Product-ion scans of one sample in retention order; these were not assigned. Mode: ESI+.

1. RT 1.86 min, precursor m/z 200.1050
97.063 62
107.090 56
111.085 51
114.970 52
141.094 70
141.930 62
142.048 74
158.015 62
159.959 62
160.955 68
163.928 71
165.091 57
176.972 58
177.979 53
181.088 84
182.086 59
183.135 58
197.106 100

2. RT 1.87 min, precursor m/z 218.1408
85.098 71
99.044 82
107.082 78
125.098 77
125.981 81
127.109 68
137.097 58
139.035 89
139.073 77
143.030 93
155.104 95
167.103 71
179.075 66
183.100 74
199.103 77
199.129 67
201.111 100
203.057 63

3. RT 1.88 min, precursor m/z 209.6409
82.029 70
95.087 91
99.054 78
124.076 100
147.114 75
149.054 43
151.034 43
153.088 67
157.041 78
165.095 73
167.950 88
170.077 87
177.059 70
181.920 75
193.120 88
193.167 40
195.055 76
203.017 81

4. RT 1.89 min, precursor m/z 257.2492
100.111 40
101.061 52
130.029 52
136.120 46
137.099 43
146.957 43
153.098 49
163.081 44
165.092 39
170.088 43
178.117 45
197.114 54
201.181 40
219.137 39
236.059 56
239.157 42
252.955 44
257.248 100

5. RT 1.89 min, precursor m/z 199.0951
101.027 41
114.972 38
121.065 35
140.045 42
141.977 35
150.992 49
155.074 43
158.005 54
158.961 45
163.070 36
171.985 35
176.015 35
176.980 38
181.057 47
181.085 41
181.998 41
185.071 40
199.091 100

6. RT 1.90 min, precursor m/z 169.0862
109.029 35
110.007 31
124.012 43
126.030 36
128.016 37
138.988 36
141.058 24
150.037 91
150.933 40
151.075 55
152.036 17
152.107 28
157.987 46
159.067 33
166.088 37
169.088 100

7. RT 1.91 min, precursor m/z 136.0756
95.087 67
120.081 60
124.029 12
136.073 100

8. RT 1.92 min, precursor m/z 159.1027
89.059 27
97.063 7
97.969 36
113.100 36
114.094 34
116.009 16
116.982 23
117.034 28
117.955 19
123.082 60
128.947 36
134.980 33
136.048 40
139.071 8
141.091 100
141.958 67
145.936 24
150.054 14

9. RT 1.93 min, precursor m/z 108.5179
89.029 71
90.951 56
97.516 100
98.511 59
99.593 22
106.496 53

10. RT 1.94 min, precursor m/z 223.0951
97.103 10
97.991 11
107.051 12
139.962 10
140.955 11
141.961 10
147.047 14
153.011 11
155.000 10
162.066 13
177.977 12
181.084 10
182.966 10
200.130 13
204.947 10
210.073 13
217.065 10
223.094 100

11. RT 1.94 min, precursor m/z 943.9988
274.983 61
384.875 100
413.132 79
441.097 63
522.759 81
528.462 60
577.329 75
584.967 48
598.172 54
625.109 60
629.895 61
689.920 61
691.422 87
711.148 55
737.927 48
809.112 78
876.018 60
940.979 99

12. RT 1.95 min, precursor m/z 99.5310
99.048 49
99.509 100

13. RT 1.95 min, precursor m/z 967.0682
316.012 26
324.047 38
341.266 27
386.474 23
448.029 24
478.951 29
479.583 26
483.045 28
498.956 37
501.132 25
520.536 25
525.146 24
587.603 36
593.911 27
677.997 26
750.637 28
922.013 100
923.010 30

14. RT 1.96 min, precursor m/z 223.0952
75.041 6
89.061 15
97.970 14
113.965 15
141.066 18
141.958 19
142.070 21
142.963 5
152.048 23
162.936 15
179.032 20
183.111 17
192.084 24
200.971 17
205.127 15
215.058 21
217.109 13
223.095 100

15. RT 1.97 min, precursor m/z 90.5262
79.019 83
79.518 8
81.534 44
87.507 29
88.024 100
88.530 32
90.527 37

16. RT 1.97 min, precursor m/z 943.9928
313.910 39
386.990 26
430.734 31
432.024 29
528.536 24
535.108 27
541.971 23
585.001 23
626.279 24
636.997 29
648.116 26
722.161 24
732.105 25
735.150 27
780.598 39
839.572 34
904.006 24
943.992 100

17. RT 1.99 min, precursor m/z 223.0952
97.964 7
101.031 11
107.088 8
113.965 4
141.961 5
153.063 10
159.977 5
163.111 7
165.054 6
181.124 6
182.987 11
183.925 8
187.064 9
198.960 9
199.056 6
199.964 6
217.077 7
223.094 100

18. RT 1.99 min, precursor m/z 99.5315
79.013 30
88.020 100
97.027 72

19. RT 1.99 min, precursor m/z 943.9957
199.092 50
208.921 85
283.155 72
296.058 74
381.089 62
426.194 84
441.135 72
462.051 74
509.035 51
527.031 51
593.000 60
687.899 100
705.121 72
770.119 96
770.500 59
807.279 63
828.085 75
940.955 53

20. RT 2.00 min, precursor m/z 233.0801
101.063 45
124.083 46
141.092 37
149.044 50
151.058 55
160.917 50
167.958 44
191.949 41
192.087 62
193.040 60
193.081 47
198.049 49
199.092 42
210.177 27
211.047 46
215.009 44
222.016 43
233.078 100

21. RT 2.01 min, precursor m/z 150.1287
78.916 4
110.011 5
113.961 4
118.980 3
122.021 4
123.050 2
123.078 4
126.968 4
128.022 4
130.041 4
131.039 4
131.879 4
132.005 9
135.103 3
137.039 4
138.041 4
148.019 3
150.128 100

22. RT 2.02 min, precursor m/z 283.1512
109.031 34
109.099 27
122.968 40
153.135 33
159.130 28
188.078 35
192.010 32
215.061 32
217.048 37
222.972 40
223.087 32
225.111 55
261.062 33
262.759 44
265.138 38
266.151 36
279.170 30
283.151 100

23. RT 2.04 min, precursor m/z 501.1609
154.018 21
193.089 23
221.080 17
225.030 21
231.135 26
233.078 19
264.041 19
265.149 22
283.147 18
288.937 18
295.120 21
297.175 21
301.106 18
302.039 21
305.032 26
306.009 22
425.237 18
501.154 100

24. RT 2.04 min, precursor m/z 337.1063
181.086 30
187.031 37
198.999 38
223.088 50
224.100 34
227.059 34
227.095 33
252.123 31
269.009 31
271.086 37
294.119 34
295.079 28
314.927 33
317.070 32
321.130 46
329.693 30
335.110 31
337.106 100

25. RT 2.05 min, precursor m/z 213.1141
107.080 30
133.102 25
136.050 33
143.998 22
152.950 22
153.026 27
162.053 25
167.071 24
170.127 24
171.143 22
177.001 30
179.067 22
187.050 25
189.045 24
189.065 28
195.100 30
201.080 26
213.113 100

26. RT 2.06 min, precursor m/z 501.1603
156.958 22
223.097 17
236.980 17
241.097 20
253.018 17
265.106 18
266.138 21
293.113 21
299.149 20
322.144 17
341.203 21
348.064 24
359.262 18
403.100 19
441.142 19
454.158 18
486.125 18
501.157 100

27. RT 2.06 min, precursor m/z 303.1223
108.999 20
137.062 100
138.061 20
139.080 27
167.078 19
179.067 17
187.031 17
196.082 17
213.095 19
221.074 17
225.114 19
231.095 21
241.147 21
244.926 19
262.949 19
273.124 23
277.046 18
281.052 20

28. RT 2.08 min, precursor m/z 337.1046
97.995 21
137.057 22
167.116 20
181.049 24
181.083 21
183.100 21
203.114 20
207.101 21
213.994 30
223.095 57
235.876 20
265.116 21
270.137 20
272.106 19
286.089 24
297.120 19
334.181 21
337.107 100

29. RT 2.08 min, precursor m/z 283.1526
89.067 32
139.078 41
173.151 32
192.065 33
192.095 32
197.042 31
207.130 36
209.053 42
213.921 31
219.090 40
223.094 32
260.095 34
265.051 35
267.311 35
273.144 40
277.069 33
281.139 35
283.152 100

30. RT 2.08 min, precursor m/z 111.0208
79.873 18
88.024 100
90.909 17
91.027 40
93.068 31
96.006 37
97.007 44
97.032 38
99.010 46
99.965 13
101.015 50

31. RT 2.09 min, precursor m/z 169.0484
95.054 35
97.991 28
109.068 28
111.022 36
112.050 30
116.003 28
123.079 31
126.037 28
128.014 40
130.007 29
138.045 38
141.053 69
144.998 30
146.028 33
153.985 34
158.057 36
167.045 51
169.050 100

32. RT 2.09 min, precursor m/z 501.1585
170.995 17
236.136 18
239.062 15
253.081 17
277.069 18
284.160 16
297.136 17
299.139 35
303.286 15
306.166 20
325.073 17
337.102 15
341.111 14
355.121 15
415.112 16
438.126 17
439.376 18
501.157 100

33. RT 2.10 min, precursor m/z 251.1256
82.027 85
131.053 64
163.111 96
165.960 74
180.105 96
191.123 68
191.943 80
193.087 70
200.138 84
209.079 70
209.111 100
215.119 80
218.034 87
219.120 70
229.998 85
232.080 75
233.076 80
242.075 78

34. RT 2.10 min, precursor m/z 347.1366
125.059 11
139.036 8
153.051 11
154.072 10
170.056 10
172.989 9
184.855 8
185.081 100
186.085 17
187.056 8
213.075 9
221.021 8
236.984 11
256.085 9
276.037 10
295.179 9
296.963 13
345.152 10

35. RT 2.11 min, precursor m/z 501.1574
123.047 18
135.927 16
137.061 15
195.105 16
211.070 15
219.031 17
223.043 22
227.086 15
259.066 18
264.164 17
281.142 15
283.148 15
299.145 20
329.032 15
357.006 16
365.129 15
399.127 17
501.159 100

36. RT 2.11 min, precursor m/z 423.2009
165.059 18
221.071 19
221.124 16
223.094 100
225.066 28
225.116 41
233.069 17
249.073 15
259.110 17
261.979 16
262.840 21
264.122 16
267.025 16
283.111 17
291.088 29
299.096 16
331.089 16
354.229 16

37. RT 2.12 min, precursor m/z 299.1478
133.086 42
151.075 34
166.083 34
185.085 32
205.093 33
221.045 32
231.056 34
241.110 32
257.072 46
257.251 100
258.246 47
265.026 37
268.067 40
274.089 38
277.076 60
279.027 39
283.172 53
299.149 71

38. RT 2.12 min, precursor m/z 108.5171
86.009 91
87.016 31
100.011 100
100.117 48

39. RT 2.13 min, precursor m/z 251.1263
84.955 13
105.075 14
114.948 14
161.092 15
176.073 24
184.036 17
190.051 20
191.001 14
191.070 12
206.972 12
215.061 14
215.125 11
216.078 14
217.194 15
219.066 15
230.152 16
233.145 10
251.127 100

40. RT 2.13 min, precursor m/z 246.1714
97.968 59
99.046 67
125.111 49
131.005 100
132.030 65
151.105 65
153.093 57
183.100 70
184.117 54
185.050 55
185.231 75
191.081 67
211.044 70
213.113 57
227.074 49
229.111 90
229.133 63
246.170 75

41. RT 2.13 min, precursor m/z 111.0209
79.009 43
87.003 19
88.024 100
88.999 21
91.033 46
97.001 63
97.015 52
97.032 38
99.014 47
99.074 21
100.010 51
101.929 15
108.102 14

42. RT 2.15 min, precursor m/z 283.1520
97.101 16
130.086 15
137.127 16
147.117 19
151.070 15
183.065 15
189.040 15
198.049 16
205.127 15
223.094 27
223.272 16
225.036 16
257.083 18
260.162 17
264.090 20
265.140 30
281.132 16
283.155 100

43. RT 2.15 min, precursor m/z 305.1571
101.075 33
103.035 33
113.095 23
121.016 29
137.060 65
138.061 25
139.065 45
147.083 25
185.047 22
210.085 33
224.046 27
231.047 31
243.054 27
243.088 23
246.083 22
250.104 24
256.043 26
305.156 100

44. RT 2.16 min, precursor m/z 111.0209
88.007 100
88.020 92
100.993 20

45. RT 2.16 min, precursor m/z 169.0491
88.952 16
95.085 15
107.043 21
109.029 24
109.043 28
110.028 21
123.078 18
128.078 24
130.009 13
140.947 17
141.057 22
141.087 17
151.036 23
151.070 42
153.090 21
156.988 22
159.135 26
169.051 100

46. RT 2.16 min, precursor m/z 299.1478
95.084 36
101.007 40
115.072 37
139.047 36
149.061 37
162.979 41
177.128 41
191.081 36
212.042 38
213.081 45
222.087 37
239.233 56
240.261 40
257.250 85
268.070 100
278.977 38
283.174 63
299.145 97

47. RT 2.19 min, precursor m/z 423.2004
123.045 19
139.040 91
140.044 27
207.072 21
208.071 22
221.078 21
223.058 19
223.094 70
225.101 30
235.082 18
256.082 19
261.113 22
280.006 19
291.086 100
292.086 26
331.046 31
355.159 17
378.131 18

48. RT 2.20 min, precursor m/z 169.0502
89.052 26
91.061 25
93.034 23
109.027 28
109.066 28
111.044 29
127.078 28
128.016 25
129.046 28
133.109 28
141.054 30
144.043 30
147.071 34
148.031 35
151.083 26
151.112 33
154.057 27
169.051 100

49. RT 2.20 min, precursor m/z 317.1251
92.040 58
115.040 59
153.061 58
173.010 60
183.070 71
185.080 55
192.079 65
195.069 99
197.078 100
203.063 95
205.050 57
205.084 59
219.106 73
263.092 60
265.151 59
280.912 61
288.762 76
314.097 69

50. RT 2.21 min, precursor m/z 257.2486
89.064 56
105.071 42
133.068 47
137.063 46
141.092 53
177.091 43
183.030 41
193.123 44
195.108 52
198.094 53
213.020 41
234.066 42
235.012 44
237.128 50
238.094 42
238.119 47
241.144 44
257.251 100

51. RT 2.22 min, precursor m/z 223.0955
85.065 27
95.084 26
97.067 27
107.047 35
109.110 26
123.074 24
124.991 22
139.007 25
141.958 26
176.025 28
181.087 26
189.073 29
191.040 32
193.114 29
196.071 28
211.075 32
212.068 34
223.095 100

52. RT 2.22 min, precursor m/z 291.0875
123.042 79
124.045 31
125.093 35
135.079 31
136.087 34
139.039 100
140.042 35
143.072 30
162.063 33
165.055 86
167.075 30
207.063 38
233.066 29
251.084 77
252.041 30
259.158 35
263.095 28
273.095 29

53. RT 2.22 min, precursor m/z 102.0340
79.018 97
87.917 24
88.023 100
91.023 18
93.880 25
96.019 30
97.028 38

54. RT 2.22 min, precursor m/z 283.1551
89.065 15
90.061 16
129.055 17
151.109 18
174.905 15
181.046 29
185.166 14
202.090 15
211.064 15
218.087 16
223.100 29
225.108 19
241.150 19
247.131 24
260.098 14
265.178 17
267.158 22
283.153 100

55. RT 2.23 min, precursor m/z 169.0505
84.959 12
93.028 17
111.091 16
113.963 12
116.005 17
123.041 21
125.058 17
126.028 19
128.062 18
129.037 18
137.036 26
137.055 14
141.058 36
141.087 17
142.053 13
155.032 16
164.997 10
169.048 100

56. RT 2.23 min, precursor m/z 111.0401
79.001 20
79.020 100
79.054 21
82.017 37
87.002 24
88.017 60
89.010 17
96.008 33
97.024 34
98.007 25
99.107 19
109.022 34

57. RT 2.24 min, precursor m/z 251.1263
107.084 7
115.008 7
115.968 7
133.107 7
171.065 6
174.048 7
179.065 6
183.006 6
188.023 7
188.070 7
193.092 7
210.056 8
221.041 9
221.071 7
238.057 8
245.110 7
247.211 8
251.125 100

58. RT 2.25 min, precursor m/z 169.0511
93.043 16
100.079 14
107.028 19
108.106 24
109.029 15
111.005 22
111.020 20
119.996 23
126.033 15
128.015 19
139.033 17
139.985 13
140.046 16
141.055 29
145.000 24
149.950 14
158.065 13
169.050 100

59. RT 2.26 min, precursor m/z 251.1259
109.097 5
167.106 5
170.992 5
177.049 6
179.083 5
179.120 5
180.083 5
181.081 6
187.053 5
193.089 5
196.107 5
211.070 6
221.012 9
229.088 6
235.076 5
246.077 5
248.088 6
251.125 100

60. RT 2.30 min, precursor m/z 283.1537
89.057 30
107.088 32
127.039 34
139.115 30
151.036 35
170.150 42
181.049 40
186.088 39
191.068 45
205.039 34
214.192 33
223.091 30
225.090 44
247.120 32
260.034 31
265.103 34
274.116 40
283.149 100

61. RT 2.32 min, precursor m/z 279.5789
115.038 42
125.056 42
139.073 42
169.067 43
171.091 50
176.049 56
185.086 65
213.922 47
223.055 44
238.063 45
239.059 44
259.063 66
259.120 44
263.098 44
263.178 46
268.069 100
268.142 50
277.075 77

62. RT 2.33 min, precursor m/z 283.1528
99.048 22
127.040 23
135.075 21
157.103 28
163.043 21
191.106 19
227.098 20
241.033 23
247.108 20
249.114 26
249.152 29
260.066 31
260.111 29
265.138 28
265.269 22
267.178 28
271.063 22
283.151 100

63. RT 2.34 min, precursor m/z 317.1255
152.053 22
167.072 36
170.054 22
181.049 37
182.057 41
189.062 22
194.055 39
195.066 32
195.102 27
197.084 71
205.048 24
209.078 100
210.085 33
227.091 49
251.091 28
263.085 31
281.103 51
315.201 28

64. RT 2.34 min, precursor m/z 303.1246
85.041 9
94.919 9
107.061 14
122.032 9
133.052 12
137.060 100
139.068 9
160.007 9
185.128 9
189.048 9
202.106 9
211.096 11
225.105 10
230.044 9
242.072 10
251.037 10
257.109 9
301.124 9

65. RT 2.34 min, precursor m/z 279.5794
124.116 49
143.004 46
144.967 51
154.928 53
155.062 55
164.035 50
167.067 44
177.112 45
184.078 46
185.083 84
193.020 47
200.107 46
203.066 85
211.040 52
232.052 46
259.066 77
260.066 46
268.070 100

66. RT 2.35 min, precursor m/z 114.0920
96.082 9
114.091 100

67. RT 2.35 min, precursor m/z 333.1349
123.041 18
137.060 100
149.062 30
167.071 99
168.069 20
183.203 22
193.078 20
226.996 19
229.166 21
232.059 22
235.045 22
255.093 18
268.070 19
288.092 26
300.092 18
303.119 27
320.097 19
324.112 21

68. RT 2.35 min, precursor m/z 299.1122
110.976 12
153.056 17
158.995 18
160.078 14
170.054 11
173.206 16
185.084 24
189.043 12
193.088 12
216.064 16
223.054 21
237.030 12
257.248 26
261.052 12
264.307 12
268.070 100
277.074 21
281.092 13

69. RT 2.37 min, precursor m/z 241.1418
97.028 14
97.060 12
101.061 13
107.089 14
121.099 11
123.078 16
127.109 11
134.098 13
137.067 12
154.060 12
182.132 14
200.003 11
210.033 12
223.125 21
225.057 13
226.109 11
228.095 13
241.140 100

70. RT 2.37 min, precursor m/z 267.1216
108.091 25
109.099 18
127.076 19
141.165 18
148.977 19
149.093 21
167.103 18
169.020 19
205.013 20
207.113 21
216.969 18
219.023 18
223.041 21
233.063 20
239.050 21
239.101 22
259.078 19
267.119 100

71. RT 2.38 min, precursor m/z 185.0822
110.037 29
121.104 32
123.078 29
125.059 29
130.057 33
143.960 29
143.998 47
153.055 70
154.062 44
155.073 32
159.982 29
161.067 26
161.967 31
167.085 27
167.114 28
179.947 25
179.981 29
185.083 100

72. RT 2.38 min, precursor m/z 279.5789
129.074 25
133.026 27
149.023 36
163.040 29
183.925 26
185.009 35
185.080 30
187.029 33
204.065 28
212.074 28
219.073 30
223.073 28
241.051 25
257.010 29
259.064 46
263.087 51
268.070 100
277.069 56

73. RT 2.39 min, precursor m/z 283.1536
137.096 18
138.965 15
145.010 16
162.055 19
163.122 17
170.005 15
179.070 15
183.104 15
205.121 17
223.101 16
227.113 15
237.076 20
247.124 16
259.104 18
261.065 17
265.140 17
267.129 19
283.152 100

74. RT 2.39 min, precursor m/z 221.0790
109.065 20
133.033 16
133.978 13
147.049 18
149.059 15
152.063 24
170.065 17
174.061 16
175.055 21
179.110 16
181.025 13
181.084 16
187.059 17
197.101 18
199.059 18
201.080 16
203.125 16
221.079 100

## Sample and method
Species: Homo sapiens
Mass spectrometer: maXis
Time: 4 months after first collection (Time2)
Method: maXis Impact, ESI positive
Extract: ethanol-water (1:1)
Material: phone surface swab
Project: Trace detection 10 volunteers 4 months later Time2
